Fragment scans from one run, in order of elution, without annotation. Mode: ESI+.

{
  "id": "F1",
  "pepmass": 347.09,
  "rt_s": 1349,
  "mass_to_charge": [156.0725,174.1235,201.0975,214.2102,219.0643,259.2856,287.0115,301.0506,310.3134,311.1252,319.1128,328.1647,329.1346],
  "RelativeIntensity": [5,26,6,21,13,4,6,11,4,6,5,15,100]
}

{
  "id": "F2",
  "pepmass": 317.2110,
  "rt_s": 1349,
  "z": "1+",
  "mass_to_charge": [198.2442,212.2010,215.0863,216.1828,244.1844,254.1021,259.3036,262.1364,271.2509,272.0795,273.1762,274.1586,276.3015,282.1855,290.1581,300.1059,301.1079,302.8600],
  "RelativeIntensity": [6,8,6,14,10,16,5,12,6,100,8,6,4,8,6,75,8,4]
}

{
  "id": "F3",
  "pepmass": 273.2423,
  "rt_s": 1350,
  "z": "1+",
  "mass_to_charge": [90.0338,185.1827,199.1422,201.0162,213.1690,214.0291,217.0384,229.1938,230.0050,231.1664,237.1461,245.0906,246.0574,255.0807,256.2202],
  "RelativeIntensity": [14,4,5,4,5,7,4,4,5,11,6,10,6,100,11]
}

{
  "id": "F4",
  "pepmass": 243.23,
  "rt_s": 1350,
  "mass_to_charge": [151.1163,160.1739,165.0470,172.1380,173.1132,183.0579,183.9584,187.1290,197.0412,198.0279,199.0984,200.1169,200.9512,207.1687,210.9531,215.0639,225.0915,226.0471],
  "RelativeIntensity": [6,4,6,7,7,6,6,8,5,5,7,7,19,25,6,13,100,7]
}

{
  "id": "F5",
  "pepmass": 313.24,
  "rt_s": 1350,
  "mass_to_charge": [215.1863,227.2538,251.0538,253.0782,267.0870,269.1985,270.9809,275.2790,277.2234,281.2433,282.2416,285.2649,295.0401,296.1833,304.1018],
  "RelativeIntensity": [4,5,5,8,10,8,10,5,6,5,5,9,100,8,5]
}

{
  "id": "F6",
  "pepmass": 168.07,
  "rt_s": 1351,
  "mass_to_charge": [97.9591,107.9842,108.9842,122.0670,123.9332,125.9847,127.0809,138.0622,140.0463,149.9813,151.0381],
  "RelativeIntensity": [9,6,7,4,19,100,11,22,13,41,10]
}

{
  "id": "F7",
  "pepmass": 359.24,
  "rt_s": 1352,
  "mass_to_charge": [146.1284,231.1350,247.1092,251.2241,265.3291,289.1588,297.3374,299.0369,301.3015,303.0331,313.1934,314.1609,315.0428,317.3421,323.1582,329.1740,341.1270,342.1648],
  "RelativeIntensity": [7,12,9,10,15,7,10,12,16,7,27,16,19,9,17,7,100,19]
}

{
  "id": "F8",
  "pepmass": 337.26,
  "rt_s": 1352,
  "mass_to_charge": [148.9583,207.1467,208.9539,223.0498,225.0585,263.1350,267.0634,273.0949,277.1305,279.2577,291.0234,294.2181,295.2303,301.1414,309.2197,319.0915,320.0746],
  "RelativeIntensity": [5,7,4,7,5,11,5,4,5,4,7,6,5,18,8,100,13]
}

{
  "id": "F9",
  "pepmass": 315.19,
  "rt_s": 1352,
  "mass_to_charge": [187.1230,241.1338,245.0412,255.0666,256.9721,269.1253,270.1680,271.0821,279.0720,287.1801,297.1736,315.1917],
  "RelativeIntensity": [5,17,5,6,12,27,6,7,8,15,100,24]
}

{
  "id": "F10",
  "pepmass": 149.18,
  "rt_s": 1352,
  "mass_to_charge": [80.9104,89.0914,93.0722,106.0921,107.0832,108.1449,120.9426,122.0661,129.0521,130.9643,132.0159,133.0126],
  "RelativeIntensity": [18,6,31,7,33,32,100,22,11,33,17,10]
}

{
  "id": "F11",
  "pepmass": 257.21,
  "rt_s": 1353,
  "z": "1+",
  "mass_to_charge": [170.9581,186.0626,187.0591,197.0659,201.0677,211.9760,215.1840,219.2171,221.1931,229.0896,238.2347,239.0753,240.2126],
  "RelativeIntensity": [4,5,5,10,7,4,14,4,10,12,8,100,12]
}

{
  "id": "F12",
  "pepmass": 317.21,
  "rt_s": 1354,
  "mass_to_charge": [158.9537,175.1051,177.0031,189.0603,199.1144,203.0576,215.0545,243.2504,245.1572,253.2223,261.1154,271.2032,273.1823,275.2938,281.0881,285.1693,299.2077,300.1732],
  "RelativeIntensity": [5,6,4,4,5,4,8,13,6,12,15,82,5,9,11,4,100,8]
}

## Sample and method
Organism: Ircinia campana
Instrument: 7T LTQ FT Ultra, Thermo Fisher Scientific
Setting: near-shore hard bottom reef
Material: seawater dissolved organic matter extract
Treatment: exhalent seawater
Method: reverse phase LC, positive ESI, FT-ICR
Data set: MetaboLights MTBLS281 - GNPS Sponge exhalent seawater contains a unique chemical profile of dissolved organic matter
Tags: Coral reef sea water
